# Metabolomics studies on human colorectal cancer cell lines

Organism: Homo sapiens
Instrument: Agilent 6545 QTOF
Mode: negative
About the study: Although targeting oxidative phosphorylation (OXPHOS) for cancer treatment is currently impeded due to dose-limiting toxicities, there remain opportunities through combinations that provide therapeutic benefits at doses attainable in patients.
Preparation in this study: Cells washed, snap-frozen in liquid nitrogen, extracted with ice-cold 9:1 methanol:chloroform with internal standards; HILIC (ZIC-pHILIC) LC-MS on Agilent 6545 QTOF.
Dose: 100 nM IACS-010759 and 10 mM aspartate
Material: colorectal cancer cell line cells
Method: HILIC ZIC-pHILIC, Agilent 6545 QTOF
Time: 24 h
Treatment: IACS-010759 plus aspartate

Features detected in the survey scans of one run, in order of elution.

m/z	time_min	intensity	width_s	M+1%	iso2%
94.925	15.62	5.9e3	22	-	-
424.055	15.62	2.3e3	5	-	-
120.053	15.63	6.3e3	11	-	-
361.006	15.63	5.7e3	30	27	-
171.832	15.63	3.0e3	27	-	-
336.898	15.64	4.7e3	82	-	-
788.086	15.64	4.6e3	19	-	-
282.036	15.64	2.4e3	23	-	-
195.828	15.65	2.8e3	16	-	-
139.015	15.65	2.6e3	60	-	-
244.985	15.65	2.4e3	57	-	-
208.025	15.65	2.2e3	25	-	-
426.077	15.65	2.2e3	30	-	-
383.073	15.65	2.1e3	11	-	-
92.928	15.66	7.9e3	22	-	-
209.951	15.66	5.8e3	41	-	-
344.040	15.66	5.8e3	22	-	-
434.097	15.66	4.9e3	26	-	-
434.121	15.66	2.6e3	9	-	-
134.893	15.66	2.5e3	5	-	-
134.865	15.67	8.4e3	28	-	-
195.811	15.67	5.6e3	16	-	-
188.035	15.67	5.4e3	78	-	-
258.940	15.67	5.0e3	60	-	-
255.821	15.67	4.5e3	16	-	-
199.804	15.67	3.6e3	16	-	-
255.841	15.67	2.4e3	17	-	-
162.839	15.67	2.4e3	20	-	-
288.974	15.68	5.3e3	48	-	-
312.907	15.68	5.0e3	23	-	-
92.940	15.68	3.7e3	22	-	-
189.036	15.68	3.2e3	24	-	-
344.063	15.68	2.9e3	23	-	-
314.904	15.68	2.7e3	24	-	-
214.090	15.68	2.6e3	6	-	-
137.987	15.70	8.6e3	112	-	-
197.807	15.70	7.1e3	14	-	-
138.000	15.70	4.8e3	109	-	-
330.917	15.70	4.2e3	17	-	-
257.937	15.70	4.2e3	51	-	-
257.819	15.70	3.7e3	21	-	-
197.824	15.70	3.6e3	15	-	-
254.881	15.70	3.6e3	21	-	-
258.061	15.70	3.0e3	15	-	-
373.082	15.70	3.0e3	124	-	-
258.981	15.70	2.9e3	16	-	-
138.018	15.70	2.6e3	26	-	-
251.030	15.70	2.1e3	11	-	-
78.930	15.71	8.7e3	24	-	-
252.034	15.71	7.6e3	24	21	-
134.880	15.71	4.4e3	9	-	-
94.937	15.71	3.3e3	19	-	-
118.900	15.72	4.3e3	27	-	-
288.995	15.72	3.1e3	28	-	-
160.842	15.72	2.8e3	17	-	-
307.059	15.72	2.8e3	16	-	-
118.914	15.72	2.1e3	32	-	-
436.086	15.73	5.8e3	26	28	-
134.047	15.73	4.9e3	21	-	-
78.969	15.73	4.0e3	28	-	-
136.863	15.73	3.5e3	23	-	-
391.092	15.73	2.6e3	34	-	-
257.837	15.73	2.5e3	16	-	-
425.033	15.73	2.3e3	16	-	-
252.998	15.73	2.2e3	11	-	-
404.013	15.74	5.7e3	18	-	-
502.008	15.74	4.7e3	15	-	-
169.834	15.74	3.4e3	31	-	-
330.860	15.74	2.1e3	24	-	-
170.997	15.75	8.4e3	53	-	-
958.968	15.75	7.7e3	32	21	-
693.115	15.75	4.4e3	15	36	-
520.019	15.75	4.3e3	15	-	-
171.012	15.75	4.1e3	53	-	-
406.018	15.75	3.9e3	19	-	-
404.036	15.75	3.5e3	15	-	-
425.994	15.75	2.6e3	22	-	-
526.066	15.75	2.4e3	16	-	-
526.038	15.76	3.2e3	14	49	-
253.015	15.76	3.0e3	8	-	-
134.062	15.76	2.4e3	20	-	-
234.939	15.76	2.3e3	6	-	-
434.122	15.76	2.1e3	3	-	-
424.031	15.78	1.1e4	16	-	-
353.099	15.78	2.5e3	30	-	-
375.140	15.78	2.2e3	15	-	-
424.055	15.79	5.8e3	13	26	-
132.882	15.79	3.8e3	24	-	-
450.027	15.79	3.7e3	20	-	-
544.989	15.79	2.2e3	14	-	-
368.041	15.80	8.3e3	24	-	-
132.868	15.80	7.3e3	27	-	-
154.037	15.80	4.9e3	62	-	-
342.046	15.80	3.1e3	24	-	-
372.051	15.80	2.9e3	18	-	-
331.000	15.80	2.7e3	16	-	-
311.190	15.80	2.4e3	10	-	-
528.003	15.80	2.0e3	15	-	-
342.024	15.81	4.5e3	28	-	-
348.082	15.81	2.5e3	18	-	-
269.035	15.81	2.1e3	22	-	-
715.098	15.82	4.2e3	13	36	41
287.931	15.82	3.2e3	47	-	-
390.018	15.82	3.2e3	26	-	-
211.949	15.82	2.5e3	39	-	-
211.000	15.82	2.4e3	19	-	-
346.891	15.83	1.1e4	37	-	-
290.068	15.83	5.3e3	22	-	-
252.883	15.83	3.7e3	22	-	-
269.015	15.83	3.4e3	19	-	-
267.036	15.83	2.6e3	7	-	-
167.836	15.84	2.8e3	30	-	-
267.018	15.85	3.2e3	16	-	-
150.889	15.85	2.5e3	29	-	-
383.198	15.87	4.0e3	18	-	-
1009.159	15.87	2.3e3	12	-	-
291.085	15.88	9.0e3	20	12	-
377.155	15.88	4.3e3	17	-	-
123.902	15.88	3.4e3	40	-	-
134.880	15.88	3.3e3	9	-	-
235.007	15.88	3.1e3	44	-	-
383.175	15.89	8.6e3	17	-	-
369.063	15.89	7.1e3	24	21	-
370.041	15.89	2.6e3	22	-	-
285.064	15.89	2.5e3	18	-	-
285.045	15.90	5.1e3	17	-	-
168.059	15.90	3.9e3	22	-	-
363.022	15.90	3.8e3	23	37	-
231.098	15.90	3.0e3	16	-	-
348.889	15.91	8.5e3	37	-	-
1031.140	15.91	2.2e3	14	-	-
222.083	15.92	3.1e3	21	-	-
720.057	15.92	2.8e3	16	40	-
382.178	15.92	2.8e3	16	-	-
698.103	15.92	2.6e3	4	-	-
224.066	15.92	2.4e3	7	-	-
168.043	15.93	7.3e3	21	-	-
350.866	15.93	3.8e3	40	-	-
698.075	15.93	3.6e3	16	-	-
576.027	15.93	3.4e3	14	-	-
361.089	15.94	4.3e3	23	-	-
326.050	15.94	2.9e3	11	-	-
361.112	15.94	2.4e3	24	-	-
222.065	15.96	6.4e3	18	-	-
281.002	15.96	3.1e3	53	-	-
213.088	15.96	3.0e3	24	-	-
444.995	15.96	2.7e3	9	-	-
125.900	15.96	2.5e3	23	-	-
219.045	15.97	9.5e3	22	-	-
195.067	15.97	6.9e3	31	-	-
326.031	15.97	4.2e3	78	-	-
377.178	15.97	2.0e3	16	-	-
722.049	15.99	2.2e3	14	-	-
350.888	15.99	2.1e3	20	-	-
541.055	16.00	7.6e3	20	29	-
234.925	16.01	5.4e3	7	-	-
331.000	16.02	3.0e3	18	-	-
224.066	16.02	2.2e3	7	-	-
684.081	16.03	8.5e3	17	-	-
282.064	16.03	4.9e3	34	-	-
684.108	16.03	4.7e3	5	-	-
220.028	16.03	4.6e3	18	-	-
220.047	16.03	3.9e3	19	-	-
181.071	16.05	1.0e4	24	-	-
307.113	16.05	3.5e3	17	-	-
174.971	16.05	3.1e3	3	-	-
191.017	16.05	2.8e3	68	-	-
746.055	16.06	3.6e3	16	26	-
562.034	16.07	7.2e3	18	-	-
724.074	16.08	5.4e3	18	-	-
766.070	16.08	2.3e3	11	-	-
186.088	16.08	2.2e3	28	-	-
685.083	16.09	2.8e3	18	37	-
603.984	16.09	2.3e3	13	-	-
181.088	16.10	6.0e3	20	-	-
122.968	16.10	4.5e3	26	-	-
234.940	16.10	3.2e3	16	-	-
326.049	16.10	2.4e3	5	-	-
344.999	16.10	2.3e3	34	-	-
252.016	16.10	2.1e3	8	-	-
433.066	16.10	2.1e3	132	-	-
235.953	16.11	3.9e3	20	-	-
165.056	16.11	2.6e3	15	-	-
115.934	16.11	2.2e3	27	-	-
165.038	16.12	6.5e3	38	-	-
282.085	16.12	2.8e3	24	-	-
111.001	16.12	2.6e3	41	-	-
100.934	16.12	2.4e3	22	-	-
319.098	16.12	2.3e3	20	-	-
233.924	16.14	7.6e3	64	-	-
258.940	16.14	4.2e3	51	-	-
282.089	16.14	2.6e3	15	-	-
364.910	16.14	2.2e3	47	-	-
234.923	16.15	6.0e3	37	-	-
181.044	16.15	3.2e3	17	-	-
60.994	16.15	2.1e3	30	-	-
314.929	16.15	2.0e3	14	-	-
181.028	16.16	6.2e3	19	-	-
411.088	16.16	3.4e3	22	-	-
214.914	16.16	3.1e3	62	-	-
391.907	16.16	2.5e3	15	-	-
292.891	16.17	1.0e4	16	-	-
310.901	16.18	6.9e3	19	-	-
310.922	16.18	3.4e3	20	-	-
156.946	16.19	5.0e3	12	-	-
157.037	16.19	4.7e3	17	-	-
125.001	16.19	2.4e3	21	-	-
228.932	16.19	2.4e3	24	-	-
174.957	16.20	1.1e4	16	-	-
233.942	16.20	4.2e3	22	-	-
293.890	16.20	2.5e3	19	-	-
155.947	16.21	8.3e3	14	-	-
313.951	16.21	5.0e3	20	24	-
192.988	16.21	3.5e3	14	-	-
294.901	16.21	2.5e3	15	-	-
136.951	16.23	8.9e3	17	-	-
292.911	16.23	5.9e3	16	-	-
115.921	16.23	3.9e3	26	-	-
394.997	16.23	3.8e3	92	-	-
157.051	16.23	3.0e3	22	-	-
156.947	16.24	5.3e3	17	-	-
197.022	16.24	3.1e3	18	-	-
239.158	16.24	3.1e3	70	-	-
138.941	16.24	2.4e3	7	-	-
430.972	16.24	2.2e3	93	-	-
95.992	16.25	5.5e3	113	-	-
188.939	16.25	4.2e3	22	-	-
256.095	16.25	4.1e3	17	-	-
155.962	16.25	3.5e3	17	-	-
360.068	16.25	2.3e3	18	-	-
257.934	16.25	2.2e3	9	-	-
217.030	16.26	9.9e3	16	-	-
318.116	16.26	8.2e3	19	-	-
239.021	16.26	2.3e3	14	-	-
298.989	16.28	2.8e3	9	-	-
293.176	16.29	3.1e3	36	-	-
370.015	16.29	2.9e3	11	-	-
138.019	16.29	2.1e3	13	-	-
339.924	16.30	6.2e3	52	-	-
140.033	16.30	4.2e3	9	-	-
351.982	16.30	3.0e3	11	-	-
259.089	16.32	8.7e3	9	-	-
179.072	16.32	8.3e3	11	-	-
259.110	16.32	4.7e3	9	-	-
202.033	16.32	2.2e3	8	-	-
369.992	16.33	5.8e3	11	-	-
131.046	16.33	5.7e3	16	-	-
170.047	16.33	2.1e3	7	-	-
121.030	16.34	5.2e3	21	-	-
196.028	16.34	2.9e3	18	-	-
471.104	16.34	2.4e3	23	-	-
116.929	16.34	2.3e3	19	-	-
113.025	16.35	1.0e4	37	12	-
120.054	16.35	6.7e3	47	-	-
374.116	16.35	2.2e3	9	-	-
359.118	16.35	2.1e3	13	-	-
89.038	16.36	7.5e3	35	-	-
101.025	16.36	6.2e3	58	-	-
416.088	16.36	6.0e3	41	-	-
233.039	16.36	3.0e3	49	-	-
430.156	16.36	2.9e3	11	-	-
471.940	16.36	2.4e3	49	-	-
477.728	16.36	2.1e3	36	-	-
458.177	16.37	1.1e4	13	29	-
131.060	16.37	3.5e3	16	-	-
189.033	16.37	3.5e3	13	-	-
374.096	16.37	3.4e3	15	-	-
472.157	16.37	3.1e3	11	-	-
130.051	16.37	3.0e3	14	-	-
101.037	16.37	2.9e3	62	-	-
231.116	16.38	4.3e3	12	-	-
374.092	16.38	3.6e3	18	-	-
174.076	16.38	3.1e3	11	-	-
165.019	16.39	1.0e4	21	18	-
259.056	16.39	5.6e3	15	-	-
113.037	16.39	5.1e3	38	-	-
372.021	16.39	4.6e3	16	-	-
173.045	16.39	4.6e3	6	-	-
344.035	16.39	3.0e3	6	-	-
223.170	16.39	3.0e3	61	-	-
238.127	16.39	2.6e3	27	-	-
563.177	16.39	2.3e3	11	-	-
139.999	16.39	2.1e3	19	-	-
200.056	16.41	2.6e3	14	-	-
329.117	16.41	2.5e3	147	-	-
469.096	16.41	2.1e3	16	-	-
231.097	16.42	9.0e3	9	-	-
350.060	16.42	5.5e3	27	-	-
458.201	16.42	5.0e3	14	35	-
360.009	16.42	3.1e3	23	-	-
491.078	16.42	2.4e3	16	-	-
283.029	16.43	1.1e4	33	16	-
417.187	16.43	5.3e3	29	-	-
701.086	16.43	3.9e3	14	32	-
361.028	16.44	5.5e3	25	-	-
1030.148	16.44	3.4e3	15	40	-
417.211	16.44	3.1e3	3	-	-
121.043	16.44	3.0e3	26	-	-
302.119	16.44	2.8e3	13	-	-
444.996	16.44	2.4e3	9	-	-
494.993	16.44	2.1e3	51	-	-
350.039	16.45	1.1e4	26	-	-
189.076	16.45	6.8e3	21	-	-
144.046	16.45	4.8e3	34	-	-
288.995	16.45	2.6e3	22	-	-
483.732	16.45	2.4e3	25	-	-
342.024	16.46	3.2e3	22	-	-
435.105	16.47	5.9e3	19	-	-
695.077	16.47	2.5e3	20	-	-
197.073	16.47	2.2e3	20	-	-
242.074	16.49	6.7e3	23	-	-
1008.165	16.49	3.9e3	16	42	35
418.098	16.49	3.3e3	13	-	-
366.040	16.49	2.9e3	23	-	-
190.060	16.49	2.5e3	18	-	-
252.033	16.49	2.4e3	20	-	-
231.081	16.50	1.1e4	14	-	-
170.046	16.50	5.8e3	15	-	-
302.098	16.50	5.4e3	14	-	-
252.014	16.50	4.1e3	21	-	-
344.038	16.50	4.0e3	23	-	-
436.085	16.50	3.5e3	18	-	-
310.077	16.50	3.3e3	7	-	-
198.105	16.50	2.7e3	20	-	-
152.535	16.51	2.7e3	18	-	-
561.875	16.51	2.6e3	42	-	-
100.077	16.51	2.4e3	19	-	-
205.070	16.51	2.1e3	17	-	-
116.035	16.51	2.0e3	15	-	-
254.097	16.52	6.7e3	22	-	-
283.048	16.52	5.4e3	33	-	-
410.049	16.52	3.3e3	18	-	-
651.112	16.52	3.1e3	18	-	-
302.044	16.52	3.0e3	18	-	-
295.024	16.52	2.8e3	18	-	-
673.095	16.52	2.8e3	18	-	-
210.106	16.53	4.3e3	20	-	-
488.025	16.53	3.7e3	16	-	-
86.025	16.53	3.7e3	28	-	-
170.062	16.53	3.0e3	18	-	-
111.000	16.53	2.4e3	3	-	-
87.068	16.53	2.2e3	22	-	-
342.046	16.53	2.1e3	13	-	-
210.088	16.54	7.7e3	21	20	-
144.066	16.54	7.6e3	21	-	-
228.116	16.54	7.1e3	21	-	-
366.129	16.54	5.4e3	16	-	-
368.130	16.54	3.6e3	14	-	-
216.100	16.54	3.2e3	10	-	-
99.045	16.54	2.8e3	7	-	-
153.082	16.54	2.7e3	20	-	-
232.065	16.54	2.6e3	19	-	-
481.106	16.54	2.5e3	9	-	-
199.091	16.54	2.3e3	21	-	-
187.068	16.54	2.2e3	12	-	-
810.170	16.54	2.1e3	14	-	-
313.036	16.54	2.1e3	19	-	-
964.203	16.55	8.2e3	14	43	33
329.060	16.55	6.2e3	25	-	-
153.067	16.55	5.0e3	21	-	-
181.061	16.55	3.2e3	25	-	-
171.076	16.55	3.1e3	21	-	-
243.082	16.55	2.4e3	23	-	-
328.904	16.55	2.3e3	24	-	-
216.116	16.55	2.2e3	21	-	-
161.061	16.56	9.7e3	31	-	-
942.221	16.56	5.5e3	13	45	28
167.046	16.56	3.5e3	9	-	-
659.146	16.56	2.9e3	5	-	-
321.107	16.58	6.1e3	23	-	-
986.184	16.58	5.9e3	16	44	28
87.057	16.58	4.1e3	23	-	-
529.043	16.58	3.8e3	18	-	-
282.033	16.58	3.4e3	27	-	-
171.002	16.58	3.2e3	7	-	-
410.071	16.58	2.2e3	16	-	-
463.089	16.58	2.1e3	30	-	-
177.034	16.59	8.8e3	22	-	-
99.057	16.59	6.5e3	19	-	-
260.107	16.59	5.2e3	21	-	-
99.069	16.59	3.5e3	22	-	-
330.058	16.59	3.4e3	24	-	-
243.061	16.59	3.3e3	24	-	-
226.082	16.59	3.1e3	18	-	-
494.123	16.59	2.9e3	14	-	-
638.140	16.59	2.5e3	13	-	-
155.083	16.60	5.7e3	20	-	-
198.088	16.60	4.9e3	18	-	-
177.050	16.60	4.5e3	24	-	-
185.056	16.60	3.4e3	22	-	-
611.141	16.60	2.8e3	16	-	-
603.984	16.60	2.4e3	17	-	-
288.085	16.61	9.2e3	22	-	-
261.091	16.61	6.9e3	20	-	-
262.086	16.61	6.3e3	22	-	-
160.023	16.61	5.1e3	22	-	-
197.056	16.61	4.7e3	20	-	-
112.040	16.61	3.1e3	23	-	-
326.037	16.61	2.7e3	4	-	-
141.082	16.61	2.4e3	20	-	-
